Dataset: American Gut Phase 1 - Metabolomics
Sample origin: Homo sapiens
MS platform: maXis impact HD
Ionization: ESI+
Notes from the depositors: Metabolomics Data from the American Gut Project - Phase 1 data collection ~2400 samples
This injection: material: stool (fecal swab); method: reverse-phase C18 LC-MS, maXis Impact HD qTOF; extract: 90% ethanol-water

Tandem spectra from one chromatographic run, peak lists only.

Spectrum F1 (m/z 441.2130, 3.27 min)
{97.0789, 3} {98.0598, 10} {114.1012, 11} {116.0933, 3} {131.1309, 4} {140.0822, 4} {157.1075, 6} {158.1212, 3} {177.1231, 3} {178.0804, 4} {223.0795, 6} {224.0696, 3} {225.0938, 16} {226.0886, 5} {229.1232, 3} {251.0760, 3} {259.0145, 4} {267.1030, 7} {285.1106, 8} {286.1178, 3} {294.0912, 3} {311.0859, 12} {320.1360, 5} {342.0285, 3} {372.2010, 4} {400.1719, 3} {439.2051, 6} {441.2149, 100}

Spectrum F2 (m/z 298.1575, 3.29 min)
{83.0876, 4} {120.0434, 3} {144.0562, 3} {144.0797, 5} {145.0637, 3} {146.0697, 3} {156.0747, 3} {158.0761, 3} {159.0053, 3} {161.0688, 8} {162.0970, 3} {177.1115, 4} {179.0704, 3} {187.0713, 4} {215.1450, 3} {223.0735, 4} {239.0876, 4} {239.1149, 6} {240.1170, 4} {242.1063, 3} {253.1690, 4} {265.0550, 4} {267.1328, 4} {268.1110, 34} {280.1148, 3} {283.1305, 15} {284.1297, 5} {298.1547, 100}

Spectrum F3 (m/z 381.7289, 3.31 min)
{80.0549, 7} {89.0601, 97} {124.0829, 6} {133.0871, 100} {144.0792, 32} {146.0928, 8} {166.0917, 39} {177.1106, 28} {178.1325, 5} {188.1041, 23} {207.0538, 6} {210.1130, 12} {221.1430, 9} {222.1440, 6} {254.1449, 14} {262.1287, 6} {265.1655, 16} {276.1538, 12} {329.1928, 6} {351.2072, 8} {359.1888, 6} {359.6820, 9} {362.2274, 13} {362.7270, 8} {363.7380, 6} {373.2148, 35} {373.7182, 12} {374.2232, 5}

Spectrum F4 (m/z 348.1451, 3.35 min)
{84.9592, 4} {107.0495, 28} {112.1125, 4} {148.0611, 4} {173.0608, 7} {177.0714, 4} {178.0801, 6} {198.1002, 4} {202.1059, 4} {206.0813, 4} {207.0829, 6} {208.0870, 6} {225.0921, 62} {226.0945, 9} {241.1489, 6} {253.0934, 5} {267.1043, 32} {268.1086, 9} {285.1114, 100} {286.1190, 19} {288.1151, 7} {295.1016, 17} {296.1082, 7} {304.1944, 4} {313.1149, 6} {323.0524, 5} {327.0870, 4} {329.0999, 4}

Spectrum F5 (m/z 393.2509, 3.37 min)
{80.0534, 5} {86.0943, 3} {87.0449, 9} {89.0593, 80} {90.0645, 7} {102.0678, 9} {122.0653, 3} {124.0820, 12} {131.0712, 4} {133.0870, 100} {134.0907, 7} {144.0776, 11} {146.0968, 4} {155.0998, 13} {166.0913, 20} {168.1046, 3} {177.1128, 59} {178.1135, 3} {188.1038, 13} {199.1262, 20} {210.1191, 7} {221.1400, 21} {243.1522, 6} {265.1669, 10} {353.2167, 3} {384.2386, 5} {391.2010, 10} {391.7030, 4}

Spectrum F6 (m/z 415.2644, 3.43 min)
{80.0564, 7} {87.0455, 7} {89.0597, 100} {90.0610, 3} {102.0672, 9} {117.0960, 6} {124.0808, 10} {131.0707, 3} {133.0857, 84} {144.0781, 18} {155.1012, 26} {166.0906, 34} {175.0980, 6} {177.1134, 44} {188.1018, 14} {195.1248, 4} {197.1089, 4} {199.1261, 14} {210.1155, 4} {217.1122, 3} {221.1387, 28} {243.1544, 6} {254.1443, 6} {265.1592, 9} {310.1955, 4} {406.2491, 16} {406.7570, 4} {413.2065, 9}

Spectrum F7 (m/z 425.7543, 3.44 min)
{87.0460, 7} {89.0594, 100} {131.0706, 5} {133.0869, 61} {134.0909, 9} {144.0787, 14} {166.0925, 33} {177.1116, 42} {188.1024, 32} {199.1236, 6} {207.0548, 6} {210.1179, 15} {217.1137, 4} {221.1362, 23} {232.1290, 28} {243.1571, 10} {251.0763, 5} {254.1426, 14} {265.1612, 7} {276.1573, 7} {395.2280, 7} {406.2461, 14} {406.7495, 6} {407.2550, 4} {414.7694, 8} {415.2638, 10} {417.2408, 52} {417.7446, 15}

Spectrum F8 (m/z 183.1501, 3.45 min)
{85.0629, 6} {105.0661, 5} {113.9626, 12} {115.9755, 6} {140.9877, 4} {141.9624, 14} {142.9628, 5} {147.1167, 4} {156.1381, 100} {157.1445, 11} {159.9708, 17} {161.9695, 9} {164.0731, 10} {172.9521, 6}

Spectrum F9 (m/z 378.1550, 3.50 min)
{105.0469, 6} {107.0479, 8} {126.0998, 5} {131.0493, 5} {158.0676, 5} {160.1014, 5} {191.0732, 8} {195.0820, 7} {203.0686, 5} {207.0817, 8} {217.0478, 6} {219.0632, 7} {223.0779, 22} {237.0892, 6} {255.0999, 47} {256.1081, 12} {269.1245, 5} {297.1166, 39} {298.1160, 9} {313.1052, 8} {315.1258, 100} {316.1240, 20} {325.1042, 19} {326.1287, 9} {343.1208, 6} {345.1169, 6} {360.1348, 9} {376.2335, 6}

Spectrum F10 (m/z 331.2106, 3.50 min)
{127.0730, 1} {129.0576, 1} {137.0096, 1} {148.1238, 1} {156.0835, 2} {183.0773, 1} {203.8960, 2} {207.1282, 2} {211.1349, 1} {213.0903, 1} {215.1354, 2} {226.0938, 2} {236.1065, 2} {268.2257, 2} {272.1265, 3} {274.1241, 2} {279.1347, 2} {281.0622, 2} {285.1791, 2} {286.9362, 2} {287.1531, 3} {293.2160, 1} {294.9219, 2} {312.1858, 1} {325.1540, 1} {329.1497, 5} {329.1982, 10} {331.2093, 100}

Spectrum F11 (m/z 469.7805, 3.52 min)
{80.0545, 9} {89.0587, 100} {102.0665, 8} {131.0697, 12} {133.0867, 77} {134.0919, 11} {144.0779, 49} {166.0900, 42} {177.1145, 62} {188.1052, 20} {210.1168, 29} {219.1164, 7} {221.1383, 21} {232.1330, 32} {243.1537, 16} {254.1441, 23} {265.1665, 11} {276.1556, 24} {298.1732, 8} {309.1927, 9} {353.2253, 8} {450.2416, 7} {450.2748, 12} {450.7847, 8} {458.7938, 26} {459.2949, 17} {461.2677, 50} {461.7726, 15}

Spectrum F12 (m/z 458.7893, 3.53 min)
{80.0539, 7} {87.0461, 7} {89.0596, 87} {90.0628, 8} {102.0663, 5} {103.0411, 6} {133.0854, 100} {144.0764, 14} {153.0896, 5} {155.1007, 20} {166.0907, 29} {168.1100, 6} {177.1107, 67} {178.1139, 11} {188.1028, 24} {189.0435, 5} {199.1272, 16} {200.1272, 6} {210.1202, 12} {221.1404, 49} {232.1254, 8} {243.1529, 22} {265.1656, 17} {309.1891, 8} {429.2687, 5} {450.2802, 11} {450.7701, 8} {457.2339, 17}

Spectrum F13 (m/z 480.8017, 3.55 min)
{87.0404, 14} {89.0603, 86} {90.0663, 11} {124.0814, 15} {133.0853, 85} {135.0938, 8} {155.1001, 17} {166.0726, 5} {166.0900, 12} {177.1127, 61} {178.1154, 8} {188.1047, 18} {199.1284, 20} {213.1081, 5} {221.1411, 23} {232.1324, 8} {243.1497, 13} {265.1666, 21} {283.1733, 8} {287.1775, 9} {288.2046, 7} {309.1878, 8} {353.2175, 5} {419.2518, 8} {463.3055, 10} {472.2841, 6} {478.2173, 6} {479.2479, 100}

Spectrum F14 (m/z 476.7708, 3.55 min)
{89.0592, 64} {101.0596, 14} {102.0671, 12} {117.0945, 17} {124.0823, 15} {131.0710, 12} {133.0879, 100} {156.1076, 14} {177.1119, 13} {182.1619, 11} {195.0979, 9} {203.0726, 10} {206.1122, 9} {210.1165, 24} {221.1417, 24} {226.1190, 20} {232.1357, 15} {265.1664, 14} {307.1779, 10} {329.2725, 9} {338.1723, 9} {353.2136, 15} {432.9560, 11} {457.2740, 12} {458.7766, 12} {468.2645, 37} {468.7551, 14} {475.1689, 15}

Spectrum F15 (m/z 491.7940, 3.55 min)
{89.0600, 100} {90.0635, 11} {131.0695, 8} {133.0857, 75} {134.0902, 18} {144.0775, 24} {155.0999, 12} {166.0906, 36} {177.1144, 44} {178.1176, 7} {188.1042, 32} {199.1250, 11} {210.1153, 25} {221.1378, 14} {232.1323, 31} {254.1442, 16} {276.1555, 10} {298.1693, 7} {353.2188, 7} {461.2624, 10} {472.2893, 26} {472.7881, 12} {473.3058, 8} {480.7974, 22} {481.3050, 13} {483.2810, 71} {483.7858, 46} {484.2821, 8}

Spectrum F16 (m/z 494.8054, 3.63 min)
{87.0452, 27} {89.0597, 69} {102.0683, 20} {103.0438, 11} {113.0576, 16} {117.0011, 7} {124.0810, 27} {131.0710, 7} {132.1007, 7} {133.0856, 100} {155.1015, 28} {160.1104, 10} {177.1136, 46} {178.1119, 14} {199.1267, 34} {221.1358, 13} {231.0902, 7} {247.0605, 7} {265.1661, 17} {267.0875, 7} {309.1871, 10} {353.2211, 9} {356.1535, 8} {377.3041, 7} {413.0666, 7} {492.2050, 13} {493.2468, 8} {493.3010, 7}

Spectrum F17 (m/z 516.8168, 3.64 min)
{80.0553, 5} {87.0449, 13} {89.0610, 82} {102.0672, 10} {111.0738, 6} {124.0812, 15} {131.0717, 9} {133.0862, 100} {134.0918, 10} {146.0949, 9} {151.9374, 7} {155.0985, 27} {164.1082, 6} {166.0901, 6} {168.1082, 5} {175.1029, 8} {177.1129, 57} {188.0991, 7} {199.1268, 32} {221.1413, 37} {239.1480, 5} {243.1527, 10} {265.1631, 6} {266.1730, 5} {309.1897, 5} {353.2161, 8} {494.3184, 4} {505.8022, 5}

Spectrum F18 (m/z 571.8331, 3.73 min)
{87.0497, 8} {89.0598, 89} {102.0712, 7} {133.0857, 100} {137.0566, 8} {141.0980, 7} {144.0763, 21} {155.0955, 7} {166.0896, 21} {167.0892, 10} {177.1106, 44} {188.1028, 19} {210.1187, 7} {221.1351, 15} {232.1284, 17} {243.1472, 9} {254.1390, 28} {256.1400, 7} {287.1705, 10} {308.8089, 8} {309.2031, 7} {371.2260, 8} {381.6824, 7} {538.2361, 7} {560.3380, 12} {563.2715, 7} {564.3111, 6} {569.3074, 18}

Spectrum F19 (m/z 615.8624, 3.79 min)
{89.0602, 100} {102.0675, 15} {106.9729, 11} {111.0717, 13} {133.0854, 46} {144.0746, 21} {166.0850, 16} {177.1100, 42} {188.1030, 14} {210.1163, 11} {221.1358, 27} {232.1287, 11} {232.9208, 16} {242.1397, 14} {243.1535, 19} {244.9356, 14} {247.9357, 13} {254.9219, 17} {265.1678, 14} {267.9424, 19} {270.9369, 13} {276.1671, 12} {594.3478, 11} {612.3542, 11} {612.8784, 17} {613.2977, 11} {613.3932, 13} {615.8675, 12}

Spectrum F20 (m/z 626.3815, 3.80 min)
{87.0434, 3} {89.0601, 17} {102.0693, 3} {133.0873, 25} {134.0925, 4} {146.0948, 3} {155.0987, 4} {175.0974, 2} {177.1126, 19} {221.1386, 10} {243.1517, 6} {246.9235, 2} {248.9200, 2} {265.1673, 5} {287.9474, 2} {289.9419, 2} {290.9306, 2} {353.2190, 3} {393.9645, 3} {475.9945, 2} {541.0107, 9} {615.3591, 4} {615.8712, 3} {622.0276, 4} {623.0329, 100} {623.8742, 7} {624.0355, 31} {624.3771, 5}

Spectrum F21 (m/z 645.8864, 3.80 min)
{89.0613, 42} {117.0923, 9} {133.0864, 78} {135.0854, 8} {144.0746, 10} {166.0916, 12} {177.1113, 24} {178.1151, 16} {188.1054, 17} {210.1179, 10} {232.1273, 14} {243.1551, 17} {265.1656, 12} {295.7029, 8} {417.0202, 8} {550.2390, 7} {626.3818, 7} {634.8887, 31} {635.4008, 15} {635.9039, 12} {636.0847, 11} {637.3673, 28} {637.8798, 19} {642.3397, 8} {643.4058, 33} {643.9101, 24} {644.0137, 28} {645.8903, 100}

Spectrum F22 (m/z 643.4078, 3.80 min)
{89.0599, 100} {113.0592, 14} {133.0869, 69} {173.0760, 12} {177.1118, 41} {178.1176, 12} {188.1008, 15} {199.1295, 12} {221.1371, 24} {247.1390, 9} {254.1475, 13} {320.1804, 13} {441.2714, 12} {481.2659, 12} {527.2988, 8} {582.8268, 9} {602.0053, 11} {623.3358, 10} {634.9041, 32} {635.3913, 58} {635.9232, 17} {636.3672, 9} {637.3799, 37} {637.8204, 11} {637.8725, 13} {638.3704, 12} {640.8159, 9} {643.4095, 52}

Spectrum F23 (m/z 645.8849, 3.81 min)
{89.0609, 28} {90.0615, 13} {102.0706, 11} {113.0572, 14} {117.0885, 14} {124.0789, 15} {131.0720, 20} {133.0848, 89} {175.0990, 18} {177.1140, 62} {193.1081, 10} {221.1344, 19} {243.1289, 15} {353.2102, 16} {496.6961, 13} {540.0067, 11} {626.3768, 17} {626.9029, 14} {634.8868, 32} {635.3934, 18} {635.9054, 11} {637.3752, 23} {637.6945, 11} {637.8725, 32} {643.3988, 55} {643.9072, 29} {644.0100, 26} {645.8852, 100}

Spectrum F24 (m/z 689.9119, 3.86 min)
{87.0457, 25} {89.0593, 77} {90.0611, 12} {133.0844, 74} {137.0543, 16} {146.0951, 18} {166.0954, 15} {171.1184, 14} {177.1089, 40} {178.1152, 20} {195.0163, 13} {221.1359, 36} {265.1690, 15} {267.1558, 16} {305.1916, 14} {317.7003, 14} {363.1930, 14} {419.2238, 14} {454.1953, 17} {527.6129, 13} {678.9187, 24} {679.9158, 14} {681.3940, 69} {682.3982, 14} {684.0325, 14} {687.4363, 100} {687.9135, 20} {689.9125, 95}

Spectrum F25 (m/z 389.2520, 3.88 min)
{103.0531, 2} {110.0583, 2} {117.0722, 3} {123.0800, 2} {141.0906, 2} {170.0512, 2} {171.0795, 2} {200.1402, 2} {208.1454, 3} {223.0965, 2} {232.9239, 2} {240.1122, 3} {242.9938, 3} {262.1335, 2} {291.1229, 2} {309.1980, 2} {312.0784, 3} {313.9646, 2} {317.0457, 5} {324.8161, 2} {331.1957, 3} {356.2263, 2} {371.1616, 2} {372.8524, 3} {373.2358, 3} {387.2235, 6} {387.2590, 3} {389.2535, 100}

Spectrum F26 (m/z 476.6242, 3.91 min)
{80.0558, 40} {89.0594, 100} {102.0682, 24} {111.0728, 11} {117.0885, 12} {124.0808, 23} {131.0715, 19} {133.0869, 57} {139.0545, 10} {144.0746, 8} {146.0932, 11} {147.0718, 7} {154.0897, 9} {155.1003, 21} {164.1057, 7} {166.0590, 7} {177.1125, 33} {178.1103, 6} {195.7705, 7} {199.1244, 37} {217.0566, 7} {221.1364, 16} {233.0903, 7} {243.1525, 9} {295.2058, 7} {377.2392, 7} {458.2854, 7} {461.2507, 16}

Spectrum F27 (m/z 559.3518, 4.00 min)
{89.0617, 10} {125.0977, 4} {133.0889, 12} {145.0289, 4} {155.1083, 4} {166.0929, 5} {168.1087, 3} {172.0604, 3} {177.1124, 5} {185.0759, 4} {197.1178, 9} {215.1288, 100} {216.1279, 7} {243.1450, 5} {259.1533, 13} {309.1867, 4} {347.1966, 5} {348.2082, 4} {390.1667, 3} {435.2705, 5} {479.2839, 5} {523.3107, 20} {524.3192, 6} {541.3218, 31} {542.3287, 8} {557.3040, 13} {557.6443, 13} {559.3522, 22}

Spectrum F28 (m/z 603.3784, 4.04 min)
{89.0618, 7} {124.0579, 4} {124.0775, 3} {133.0862, 10} {166.0844, 4} {171.1035, 5} {180.1026, 8} {197.1158, 6} {214.9769, 3} {215.1282, 100} {216.1334, 16} {217.1386, 5} {241.1410, 5} {259.1592, 17} {260.1584, 4} {303.1744, 10} {315.1317, 5} {347.2115, 3} {389.2307, 3} {391.2689, 4} {567.3461, 11} {568.3418, 5} {585.3461, 11} {586.3482, 6} {600.0750, 3} {601.3318, 4} {601.3753, 3} {603.3834, 13}

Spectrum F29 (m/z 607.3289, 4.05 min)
{102.0694, 2} {131.0552, 2} {134.0986, 2} {140.0745, 2} {180.1019, 4} {182.0575, 2} {214.1248, 2} {227.1850, 2} {265.1234, 2} {275.0963, 2} {286.1291, 2} {301.1533, 16} {302.1629, 2} {303.1759, 6} {305.7307, 2} {306.1492, 2} {347.1525, 2} {378.8649, 2} {380.1796, 2} {419.2204, 3} {462.1715, 2} {462.9134, 2} {588.2610, 2} {593.4139, 2} {604.3793, 2} {605.0891, 2} {605.3373, 3} {607.3283, 100}

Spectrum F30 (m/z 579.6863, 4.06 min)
{80.0550, 25} {89.0606, 65} {116.0708, 10} {124.0820, 57} {133.0871, 99} {139.0404, 12} {144.0705, 11} {155.1002, 16} {166.0874, 16} {177.1121, 100} {180.0998, 10} {188.1090, 12} {199.1309, 43} {221.1355, 12} {232.0731, 10} {235.8125, 10} {243.1542, 10} {244.1454, 14} {265.1659, 13} {276.1603, 16} {349.1738, 11} {387.3049, 10} {437.6686, 15} {462.9223, 10} {481.2539, 10} {517.1682, 11} {577.2875, 18} {577.3408, 16}

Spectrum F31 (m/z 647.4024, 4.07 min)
{87.0439, 5} {89.0598, 15} {97.1001, 4} {125.0963, 5} {133.0862, 3} {177.1150, 5} {179.1028, 3} {197.1198, 5} {215.1288, 100} {216.1345, 16} {217.1314, 4} {259.1570, 14} {260.1610, 5} {303.1815, 19} {305.1912, 3} {329.0723, 3} {329.1973, 6} {347.2049, 3} {391.2309, 4} {475.3185, 3} {523.3126, 3} {611.3610, 8} {612.3782, 4} {629.3810, 11} {630.3693, 5} {644.0229, 5} {644.8495, 4} {647.4043, 23}

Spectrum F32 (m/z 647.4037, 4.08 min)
{89.0609, 6} {97.1015, 5} {133.0875, 7} {156.1224, 3} {175.0731, 3} {177.1119, 5} {197.1176, 4} {199.1269, 3} {205.0149, 4} {215.1285, 100} {216.1304, 10} {259.1521, 11} {285.1733, 5} {303.1755, 6} {314.0620, 4} {371.1929, 3} {389.1998, 3} {424.2661, 3} {429.2618, 5} {463.2559, 3} {475.1537, 4} {611.3655, 8} {612.3777, 4} {618.5980, 3} {629.3765, 12} {630.3763, 10} {631.3804, 4} {647.4042, 16}

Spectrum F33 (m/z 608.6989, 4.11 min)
{80.0534, 13} {87.0419, 19} {89.0573, 31} {113.0619, 15} {121.0879, 9} {125.0943, 9} {133.0846, 38} {134.0970, 10} {162.0502, 11} {168.1003, 10} {177.1114, 25} {180.1020, 100} {181.1016, 12} {221.1349, 10} {254.1297, 10} {266.0890, 14} {303.1772, 29} {319.1667, 16} {358.1959, 15} {384.2999, 10} {414.2435, 13} {451.2302, 11} {479.1812, 9} {519.2772, 10} {545.2585, 10} {565.1529, 10} {584.2103, 10} {606.3001, 23}

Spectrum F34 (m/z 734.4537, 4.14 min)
{89.0606, 10} {101.0595, 6} {133.0873, 10} {194.1118, 3} {215.1295, 68} {216.1336, 7} {217.1313, 3} {241.1433, 6} {247.0814, 3} {259.1558, 12} {303.1881, 9} {347.2026, 3} {356.2177, 3} {385.2405, 3} {391.2537, 3} {396.2134, 3} {538.3224, 3} {544.2508, 3} {547.7032, 3} {568.3431, 3} {631.6946, 3} {670.7817, 3} {699.4146, 5} {700.4194, 5} {701.4186, 3} {717.4265, 13} {731.2892, 3} {734.4577, 100}

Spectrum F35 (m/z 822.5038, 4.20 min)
{103.0402, 7} {133.0904, 11} {171.0881, 6} {177.1179, 11} {199.1348, 7} {215.1287, 100} {217.0541, 7} {259.1512, 7} {263.1434, 7} {273.1698, 7} {285.1808, 7} {303.1799, 10} {358.9385, 7} {405.1891, 7} {438.1351, 8} {517.5521, 7} {543.2489, 8} {548.6504, 11} {556.8419, 7} {561.1292, 7} {611.3774, 6} {683.2696, 8} {699.5722, 7} {764.3824, 8} {787.4809, 8} {805.4822, 6} {818.3824, 8} {822.5106, 82}

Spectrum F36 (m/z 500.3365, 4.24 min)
{121.0642, 6} {133.0890, 16} {166.0857, 8} {177.1180, 8} {178.9985, 6} {184.0814, 7} {187.1357, 5} {210.1475, 12} {244.0499, 7} {258.0939, 7} {261.1864, 7} {262.1059, 8} {273.1521, 8} {280.0637, 5} {291.1806, 6} {299.1259, 7} {309.1619, 9} {320.1600, 6} {339.1363, 6} {343.0786, 7} {346.8796, 7} {385.2576, 5} {428.9941, 6} {467.2048, 6} {471.2577, 6} {497.2003, 6} {498.3568, 6} {500.3351, 100}

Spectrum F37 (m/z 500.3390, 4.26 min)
{80.0565, 4} {89.0582, 4} {126.0946, 4} {132.0568, 5} {133.0897, 5} {139.1131, 4} {159.1170, 4} {166.0795, 4} {172.1249, 4} {207.1521, 4} {214.1104, 4} {222.1545, 5} {233.1514, 4} {255.0689, 4} {255.2165, 4} {309.1343, 4} {384.3008, 4} {392.2170, 5} {423.2549, 5} {437.2462, 6} {439.2058, 6} {454.3324, 10} {455.3410, 6} {484.6544, 4} {497.1899, 4} {497.2466, 4} {498.3152, 5} {500.3401, 100}

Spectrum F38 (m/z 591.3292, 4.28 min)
{89.0633, 6} {124.0774, 7} {133.0837, 12} {146.0927, 6} {149.1340, 8} {160.1264, 5} {170.1195, 6} {177.1168, 16} {199.1308, 12} {265.1633, 16} {284.1259, 5} {293.1330, 6} {299.1326, 19} {301.1591, 6} {317.1875, 7} {332.1770, 6} {346.1831, 5} {360.7649, 5} {406.2101, 10} {449.8957, 5} {466.2282, 26} {467.2292, 19} {503.3004, 6} {553.7527, 6} {588.3471, 7} {589.1938, 6} {589.3177, 10} {591.3356, 100}

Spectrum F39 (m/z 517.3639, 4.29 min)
{109.0646, 10} {123.0786, 9} {137.1364, 11} {158.0833, 9} {183.1033, 11} {211.1521, 9} {215.1308, 11} {263.1873, 9} {297.2319, 9} {325.1942, 10} {326.2822, 9} {335.1154, 11} {344.2496, 10} {391.0029, 9} {393.1151, 12} {404.2825, 11} {414.3190, 12} {435.2524, 8} {447.2614, 10} {453.2525, 9} {457.1381, 11} {473.0557, 11} {483.2384, 12} {494.2610, 11} {495.9785, 10} {497.1474, 10} {499.3164, 10} {517.3605, 100}

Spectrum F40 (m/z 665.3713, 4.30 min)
{91.0673, 8} {133.0871, 16} {173.0899, 7} {193.1050, 10} {195.0983, 8} {221.1385, 11} {227.1553, 8} {267.1541, 8} {288.1667, 10} {306.0207, 8} {317.1292, 11} {367.1903, 9} {374.1720, 11} {383.1642, 9} {408.2398, 11} {437.1642, 8} {476.9854, 9} {482.1050, 8} {482.2816, 7} {495.2977, 7} {496.1033, 10} {502.2509, 7} {512.9712, 7} {515.3018, 9} {597.9938, 9} {622.0166, 15} {663.0143, 10} {665.3671, 100}

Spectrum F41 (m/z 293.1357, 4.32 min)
{85.0680, 14} {97.0885, 10} {115.9598, 8} {134.0921, 8} {157.1189, 17} {158.9933, 8} {175.1120, 10} {202.1105, 10} {211.1360, 18} {213.0439, 12} {233.1150, 100} {235.0992, 9} {247.2091, 11} {255.1128, 8} {271.0692, 13} {274.2470, 12} {277.2166, 14} {283.1339, 13}

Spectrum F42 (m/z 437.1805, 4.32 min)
{86.0959, 8} {99.0292, 8} {100.9526, 8} {117.0592, 7} {124.0858, 7} {131.0786, 8} {146.9043, 6} {147.1147, 7} {151.1363, 7} {157.1098, 7} {165.0252, 7} {183.0638, 8} {189.1666, 9} {193.0992, 6} {210.1195, 8} {221.1198, 8} {229.1550, 6} {238.0775, 7} {239.1325, 8} {299.1754, 9} {317.1347, 12} {362.1784, 6} {377.1711, 9} {378.1746, 7} {394.6602, 7} {432.0405, 7} {435.1389, 6} {437.1767, 100}

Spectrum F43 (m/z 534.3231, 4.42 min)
{95.0883, 9} {102.0681, 9} {111.1217, 12} {133.0874, 11} {143.1061, 40} {147.1120, 8} {198.1300, 9} {210.1342, 9} {224.1344, 13} {250.1887, 9} {256.1377, 12} {324.2081, 9} {338.2094, 9} {367.6695, 9} {419.2242, 19} {433.3444, 9} {452.3037, 10} {464.2304, 12} {468.9948, 8} {479.2012, 11} {498.2933, 8} {514.3304, 22} {515.1454, 9} {531.3532, 13} {532.3115, 10} {532.3698, 25} {532.7952, 8} {534.3245, 100}

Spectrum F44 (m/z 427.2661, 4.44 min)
{119.0837, 2} {120.0444, 3} {133.0647, 2} {147.1190, 2} {164.0748, 2} {170.1208, 2} {184.0925, 2} {201.1615, 2} {231.0212, 2} {277.2146, 2} {287.1983, 5} {314.0911, 2} {319.2289, 2} {323.1464, 2} {325.1498, 2} {335.1628, 2} {345.1989, 2} {350.2032, 2} {365.1994, 3} {366.1772, 2} {367.1715, 2} {374.1906, 2} {381.2377, 3} {389.0083, 3} {407.1538, 2} {425.1792, 3} {425.2213, 3} {427.2670, 100}

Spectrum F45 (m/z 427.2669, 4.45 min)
{81.0761, 3} {99.9847, 2} {100.1136, 2} {107.9928, 2} {109.0302, 2} {121.0650, 4} {126.0921, 2} {141.0931, 3} {143.0719, 2} {149.0942, 4} {180.1004, 2} {201.1417, 3} {221.1583, 2} {223.0746, 2} {227.1299, 2} {241.0789, 2} {272.1689, 2} {325.2555, 2} {336.2007, 2} {336.8786, 3} {359.3792, 3} {367.1658, 4} {383.2231, 2} {385.0008, 2} {411.2110, 2} {419.5058, 3} {425.2270, 3} {427.2677, 100}

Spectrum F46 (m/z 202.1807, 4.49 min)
{102.9738, 6} {137.1361, 6} {153.9595, 4} {156.1730, 8} {174.1881, 52} {175.1839, 8} {184.1730, 21} {202.1839, 100}

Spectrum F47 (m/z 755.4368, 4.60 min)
{143.0960, 10} {151.0695, 9} {203.0875, 10} {221.1400, 10} {232.0846, 8} {237.0793, 10} {250.1742, 9} {267.1046, 9} {293.1103, 11} {304.9389, 10} {385.0978, 8} {409.1711, 8} {494.9326, 9} {558.2207, 12} {590.3320, 8} {595.3433, 11} {619.3125, 9} {629.2823, 10} {648.8671, 12} {655.5164, 9} {665.3514, 10} {681.3126, 10} {683.8943, 9} {723.3362, 9} {728.4015, 10} {735.3730, 10} {753.1417, 11} {755.4398, 100}

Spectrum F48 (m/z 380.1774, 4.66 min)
{95.0839, 21} {117.0679, 21} {120.9947, 20} {137.0966, 23} {147.1239, 28} {149.0603, 17} {149.0923, 16} {157.1105, 16} {159.1153, 33} {161.1333, 16} {165.0946, 26} {169.1115, 20} {177.1277, 39} {207.1035, 19} {214.0994, 23} {233.0825, 19} {241.0777, 18} {241.1422, 19} {245.1924, 29} {291.2116, 22} {319.1501, 28} {323.1227, 16} {329.1443, 16} {344.2559, 34} {349.0089, 22} {361.2008, 20} {361.2881, 44} {380.1763, 100}

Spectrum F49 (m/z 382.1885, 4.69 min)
{89.0619, 31} {93.0699, 22} {96.0890, 19} {109.1026, 26} {113.0972, 26} {121.1011, 45} {133.0668, 19} {157.1047, 19} {165.0914, 26} {173.0934, 21} {177.1266, 31} {193.1268, 25} {217.1353, 26} {242.1436, 25} {261.1404, 23} {279.1212, 23} {281.1182, 22} {306.9820, 27} {317.1107, 26} {318.2462, 19} {321.1693, 53} {323.1780, 19} {331.1985, 19} {337.1931, 26} {340.1210, 25} {362.2879, 36} {365.2672, 26} {382.1921, 100}

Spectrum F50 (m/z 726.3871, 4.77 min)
{123.1178, 8} {133.0873, 14} {181.0489, 8} {190.1176, 8} {201.1204, 8} {270.1448, 11} {285.1684, 10} {324.2019, 7} {325.1452, 8} {343.1650, 10} {344.1733, 19} {382.1299, 8} {388.1545, 8} {397.2385, 9} {416.1975, 22} {417.2030, 14} {418.7297, 8} {458.2056, 8} {461.3049, 11} {523.2681, 8} {529.3322, 8} {546.3320, 8} {599.2782, 16} {601.2906, 12} {666.3879, 23} {694.5657, 8} {724.3877, 10} {726.3859, 100}

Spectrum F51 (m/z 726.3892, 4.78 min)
{120.0819, 10} {202.0837, 7} {227.1474, 7} {228.0930, 7} {260.0543, 6} {261.1746, 8} {284.1561, 8} {310.1379, 7} {321.1341, 9} {342.1512, 10} {343.1693, 13} {356.7427, 8} {357.1868, 7} {367.1786, 7} {398.1891, 7} {410.2755, 7} {416.1971, 28} {417.2039, 8} {448.2435, 6} {488.3040, 7} {541.2820, 28} {583.2949, 7} {599.2872, 22} {601.3057, 7} {612.1123, 8} {708.3816, 11} {724.3592, 9} {726.3860, 100}
